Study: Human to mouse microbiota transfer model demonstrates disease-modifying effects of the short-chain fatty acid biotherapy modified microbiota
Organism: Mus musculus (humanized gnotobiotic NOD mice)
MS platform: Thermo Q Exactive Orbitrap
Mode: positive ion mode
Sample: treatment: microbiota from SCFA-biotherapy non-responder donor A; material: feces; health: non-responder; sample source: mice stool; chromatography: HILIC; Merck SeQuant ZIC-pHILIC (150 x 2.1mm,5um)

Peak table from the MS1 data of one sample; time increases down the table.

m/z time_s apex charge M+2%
364.1598 538 1.5e6 - -
358.1638 538 1.3e6 - -
166.1079 538 1.2e6 - -
305.1500 538 1.2e6 - -
380.1548 538 1.1e6 - -
306.0982 538 1.1e6 - -
238.0937 539 4.2e6 - -
333.1447 539 2.4e6 - -
406.1578 539 1.8e6 - -
255.1453 539 1.6e6 - -
192.0774 539 1.5e6 - -
465.2717 539 1.4e6 - -
318.0984 539 1.2e6 - -
367.1499 539 1.1e6 - -
220.0822 540 1.3e6 - -
302.1374 540 1.1e6 - -
234.0769 541 5.5e6 - -
231.1142 541 3.3e6 - -
304.0821 541 1.8e6 - -
348.1653 541 1.2e6 - -
315.6861 541 1.1e6 - -
246.1237 542 1.4e6 - -
337.1759 542 1.2e6 - -
301.1226 542 1.1e6 - -
234.1339 543 4.6e6 - -
255.0976 543 2.1e6 - -
190.0716 543 1.5e6 - -
440.1771 543 1.3e6 - -
297.1809 543 1.3e6 - -
324.1444 544 3.7e6 - -
357.1833 544 3.0e6 - -
191.0821 544 2.5e6 - -
376.1593 544 2.5e6 - -
99.0554 544 2.3e6 - -
385.1803 544 2.3e6 - -
329.1711 544 1.4e6 - -
117.0547 545 3.5e6 - -
230.0479 545 2.0e6 - -
248.0782 545 1.6e6 - -
289.2125 545 1.6e6 - -
143.0818 545 1.6e6 - -
393.1665 545 1.5e6 - -
380.1821 545 1.2e6 - -
314.1390 545 1.2e6 - -
282.1539 545 1.5e6 - -
329.1352 545 1.2e6 - -
210.0876 546 2.4e6 - -
421.1610 546 1.7e6 - -
397.1720 546 1.2e6 - -
210.1131 547 3.9e6 - -
332.1610 547 2.7e6 - -
251.1393 547 1.3e6 - -
211.0717 547 1.3e6 - -
192.1024 547 1.2e6 - -
316.1384 548 4.5e6 - -
296.1623 548 1.9e6 - -
168.1023 548 1.6e6 - -
293.1864 548 1.5e6 - -
354.1179 548 1.2e6 - -
353.1349 548 1.2e6 - -
253.0708 548 1.1e6 - -
167.0819 548 1.1e6 - -
308.1972 549 5.1e6 - -
349.1397 550 3.1e6 - -
220.1083 550 2.7e6 - -
240.1347 550 2.3e6 - -
185.0814 550 1.6e6 - -
362.2078 550 1.5e6 - -
317.1703 550 1.4e6 - -
114.0551 550 1.3e6 - -
308.1344 551 2.9e6 - -
349.1606 551 2.4e6 - -
253.1551 551 2.2e6 - -
173.0812 551 2.1e6 - -
188.1287 551 1.2e6 - -
284.1253 552 5.7e6 1 -
209.1025 552 3.3e6 - -
203.1028 552 3.1e6 - -
351.1551 552 2.7e6 1 -
332.1335 552 2.4e6 - -
338.1715 552 2.1e6 - -
186.1242 552 1.9e6 - -
264.1229 552 1.6e6 - -
232.0878 552 1.5e6 - -
396.1286 552 1.5e6 - -
278.1135 552 1.4e6 - -
432.1511 552 1.1e6 - -
218.1390 552 1.1e6 - -
208.0833 553 3.7e6 - -
180.0858 553 2.0e6 - -
394.1625 553 1.3e6 - -
359.1979 553 1.3e6 - -
359.1813 553 1.2e6 - -
203.0918 554 2.4e6 - -
150.1128 554 1.6e6 - -
274.1289 555 4.8e6 - -
344.1334 555 2.2e6 - -
467.2509 555 1.5e6 - -
390.1865 555 1.4e6 - -
159.0767 555 1.4e6 - -
286.1074 555 4.3e6 - -
336.1920 555 2.5e6 - -
367.1504 555 1.8e6 - -
238.1441 555 1.6e6 - -
330.1823 555 1.5e6 - -
215.1308 555 1.5e6 - -
307.1285 555 1.3e6 - -
146.0602 555 1.3e6 - -
216.0697 556 3.9e6 - -
99.0441 556 2.8e6 - -
369.1661 556 2.7e6 - -
293.1494 556 1.7e6 - -
282.1199 557 5.2e6 - -
322.1436 557 4.9e6 - -
208.1184 557 4.8e6 - -
354.2025 557 2.5e6 - -
270.1174 557 2.5e6 - -
378.1768 557 2.2e6 - -
257.1499 557 1.9e6 - -
318.1816 557 1.4e6 - -
308.1496 557 1.2e6 - -
302.1371 557 1.1e6 - -
227.0917 557 1.1e6 - -
208.0644 558 5.4e6 - -
286.1421 558 4.5e6 - -
334.1289 558 2.4e6 - -
276.1594 558 2.3e6 - -
218.0818 558 1.8e6 - -
463.1794 558 1.8e6 - -
382.1494 558 1.8e6 - -
218.0927 558 1.5e6 - -
303.1347 558 1.4e6 - -
263.1023 558 1.3e6 - -
193.0977 558 1.1e6 - -
297.1177 558 1.1e6 - -
293.1109 559 2.8e6 - -
371.1446 559 2.4e6 - -
232.0610 559 2.2e6 - -
212.1287 559 1.9e6 - -
387.2718 559 1.2e6 - -
383.1463 559 1.1e6 - -
172.1084 560 4.8e6 - -
253.0933 560 4.5e6 - -
111.0441 560 4.4e6 - -
275.0753 560 3.5e6 - -
179.0819 560 3.2e6 - -
406.2083 560 1.8e6 - -
415.1729 560 1.6e6 - -
409.1727 561 2.7e6 - -
215.1202 561 2.6e6 - -
175.1082 561 2.1e6 - -
412.1611 561 1.6e6 - -
262.0806 561 1.2e6 - -
373.1595 561 1.1e6 - -
377.1355 561 1.1e6 - -
291.1079 562 3.5e6 - -
252.1083 562 3.5e6 - -
162.0764 562 2.5e6 - -
250.0714 562 1.9e6 - -
118.0864 562 1.6e6 - -
229.1438 562 1.2e6 - -
360.1652 563 5.2e6 - -
266.1139 563 1.4e6 - -
147.0848 563 1.2e6 - -
252.1234 564 4.2e6 - -
187.1082 564 2.3e6 - -
386.1442 564 2.2e6 - -
241.1549 564 2.1e6 - -
309.0967 564 2.0e6 - -
243.1067 564 1.7e6 - -
110.0601 564 1.3e6 - -
441.1965 564 1.2e6 - -
382.2086 564 1.2e6 - -
262.1653 565 5.7e6 - -
347.1576 565 1.9e6 - -
225.0870 565 1.8e6 - -
360.1288 565 1.1e6 - -
267.1213 565 2.1e6 - -
113.0347 565 1.3e6 - -
291.0862 565 1.2e6 - -
334.0926 566 3.6e6 - -
274.1491 566 3.5e6 - -
224.1034 566 3.3e6 - -
227.1281 566 1.9e6 - -
470.2149 566 1.9e6 - -
158.1180 566 1.4e6 - -
209.1180 566 1.3e6 - -
361.1702 566 1.2e6 - -
161.0923 566 1.1e6 - -
288.1241 567 3.4e6 - -
313.0900 567 1.8e6 - -
367.1871 567 1.1e6 - -
186.1130 569 2.0e6 - -
364.1387 569 1.9e6 - -
245.1500 570 3.1e6 - -
244.0817 570 2.2e6 - -
169.0499 570 1.6e6 - -
126.0664 570 1.6e6 - -
167.0761 570 1.4e6 - -
152.0709 571 4.3e6 - -
